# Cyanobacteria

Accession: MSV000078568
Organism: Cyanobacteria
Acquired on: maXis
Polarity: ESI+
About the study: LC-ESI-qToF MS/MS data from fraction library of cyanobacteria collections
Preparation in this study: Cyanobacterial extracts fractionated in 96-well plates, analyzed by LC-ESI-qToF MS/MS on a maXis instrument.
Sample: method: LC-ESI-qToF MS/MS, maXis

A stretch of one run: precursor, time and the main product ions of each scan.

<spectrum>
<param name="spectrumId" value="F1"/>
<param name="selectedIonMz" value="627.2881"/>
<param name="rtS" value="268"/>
<mz_array>567.2547 568.2562 293.2213 569.2656 362.1895 507.2313 489.2492 597.2032 271.1496 563.2216 576.2093 610.7272 579.7596 441.2487 609.2944 546.1923 617.7018 476.7224</mz_array>
<intensity_array>1000 861 583 548 528 507 444 389 375 375 375 375 368 354 354 347 340 333</intensity_array>
</spectrum>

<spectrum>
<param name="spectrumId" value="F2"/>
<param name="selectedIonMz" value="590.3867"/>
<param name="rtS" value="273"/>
<mz_array>421.2670 184.1040 366.2376 131.0514 333.2187 177.1550 535.2057 586.3870 493.1707 256.0956 436.3044 559.7318 429.1007 112.0756 498.1467 522.2001 557.7042 572.2520</mz_array>
<intensity_array>1000 957 900 786 786 772 728 728 714 686 686 672 657 643 643 643 628 628</intensity_array>
</spectrum>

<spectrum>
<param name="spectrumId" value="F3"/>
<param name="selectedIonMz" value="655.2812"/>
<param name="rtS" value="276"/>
<mz_array>655.2729 579.2130 545.2449 595.2585 521.2043 564.2227 531.2012 560.2408 561.3473 590.7947 361.1369 622.2855 639.2517 360.1051 515.1864 636.2446 653.7480 609.3942</mz_array>
<intensity_array>1000 189 163 146 142 142 140 140 130 130 127 121 119 115 115 115 115 113</intensity_array>
</spectrum>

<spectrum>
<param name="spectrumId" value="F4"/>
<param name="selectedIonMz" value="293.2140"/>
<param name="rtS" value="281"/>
<mz_array>291.1934 293.2096 160.1312 276.1976 273.1866 275.1961 291.1497 109.0651 291.2408 187.1575 218.1330 253.0663 279.1488 141.1239 275.1265 246.0707 274.2209 190.9475</mz_array>
<intensity_array>1000 585 416 134 132 102 99 98 96 92 84 84 84 82 78 76 76 73</intensity_array>
</spectrum>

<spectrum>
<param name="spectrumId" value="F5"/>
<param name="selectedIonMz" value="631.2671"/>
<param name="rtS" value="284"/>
<mz_array>631.2584 509.2527 603.2626 580.2299 566.6273 629.2844 629.2452 629.3461 315.0957 458.1555 173.0151 400.1567 548.2919 133.0846 297.1262 328.1444 343.6680 400.2165</mz_array>
<intensity_array>1000 103 90 74 72 72 71 69 62 57 56 56 56 55 55 55 55 55</intensity_array>
</spectrum>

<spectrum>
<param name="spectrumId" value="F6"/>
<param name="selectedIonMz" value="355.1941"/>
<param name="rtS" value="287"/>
<mz_array>355.1890 353.1721 331.1945 277.0245 325.1777 353.2689 331.2561 288.9124 336.1570 99.0419 117.0667 138.0505 222.9297 309.8643 251.1353 278.0922 339.1669 353.3057</mz_array>
<intensity_array>1000 140 130 124 111 109 101 93 93 88 83 82 82 82 80 80 75 75</intensity_array>
</spectrum>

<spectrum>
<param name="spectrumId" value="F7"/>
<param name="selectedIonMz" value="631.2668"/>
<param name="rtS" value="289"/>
<mz_array>509.2520 510.2591 629.2552 481.2662 508.2497 535.2720 605.2531 618.4302 323.1135 486.1557 570.2443 227.1098 308.1575 423.2137 498.1919 542.2535 221.0915 271.1336</mz_array>
<intensity_array>1000 483 411 333 322 317 311 300 294 289 283 278 278 278 278 278 261 261</intensity_array>
</spectrum>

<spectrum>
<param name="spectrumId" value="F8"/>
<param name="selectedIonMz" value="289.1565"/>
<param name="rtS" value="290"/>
<mz_array>289.1525 233.0899 155.1083 177.0286 171.1147 273.2062 211.0659 160.0525 274.1931 121.0626 234.0926 287.2574 119.0933 263.0636 273.1066 227.1876 249.2090 269.2262</mz_array>
<intensity_array>1000 393 140 127 102 102 84 79 76 72 69 69 68 68 65 64 64 61</intensity_array>
</spectrum>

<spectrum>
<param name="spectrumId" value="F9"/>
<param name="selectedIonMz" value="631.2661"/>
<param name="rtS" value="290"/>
<mz_array>631.2570 603.2599 508.2394 538.2599 629.2394 584.2817 510.2527 551.2278 509.2439 550.2190 544.7275 557.2184 628.2454 560.2455 604.2687 537.2538 573.2277 226.9627</mz_array>
<intensity_array>1000 129 120 109 103 99 98 96 90 80 79 79 76 74 72 71 71 68</intensity_array>
</spectrum>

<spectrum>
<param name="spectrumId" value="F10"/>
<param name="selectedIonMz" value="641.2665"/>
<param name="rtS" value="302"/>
<mz_array>641.2597 579.2235 580.2235 509.1808 554.2150 333.2016 552.2194 551.2287 581.2308 639.2797 535.2257 510.1905 519.1970 248.1271 536.2099 315.1898 555.2133 495.1983</mz_array>
<intensity_array>1000 265 125 122 89 73 72 69 51 49 47 46 45 43 41 39 38 37</intensity_array>
</spectrum>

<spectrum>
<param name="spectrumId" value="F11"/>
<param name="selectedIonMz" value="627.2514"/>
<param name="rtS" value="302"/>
<mz_array>627.2433 625.2649 493.1772 549.2105 568.2436 608.2656 550.2090 523.1995 607.2577 450.1951 504.1662 517.1779 522.1872 467.4388 518.1996 520.1925 577.2178 522.2263</mz_array>
<intensity_array>1000 278 189 189 176 170 166 142 140 134 132 132 128 126 126 124 122 120</intensity_array>
</spectrum>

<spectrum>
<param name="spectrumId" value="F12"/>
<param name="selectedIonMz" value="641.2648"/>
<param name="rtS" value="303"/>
<mz_array>641.2590 579.2225 580.2295 581.2291 554.2167 535.2324 551.2225 492.2105 639.2510 536.2295 495.2007 553.2333 509.1832 639.2885 547.2386 592.2351 508.2134 521.2164</mz_array>
<intensity_array>1000 327 114 108 85 82 58 49 42 39 38 37 36 33 33 28 28 27</intensity_array>
</spectrum>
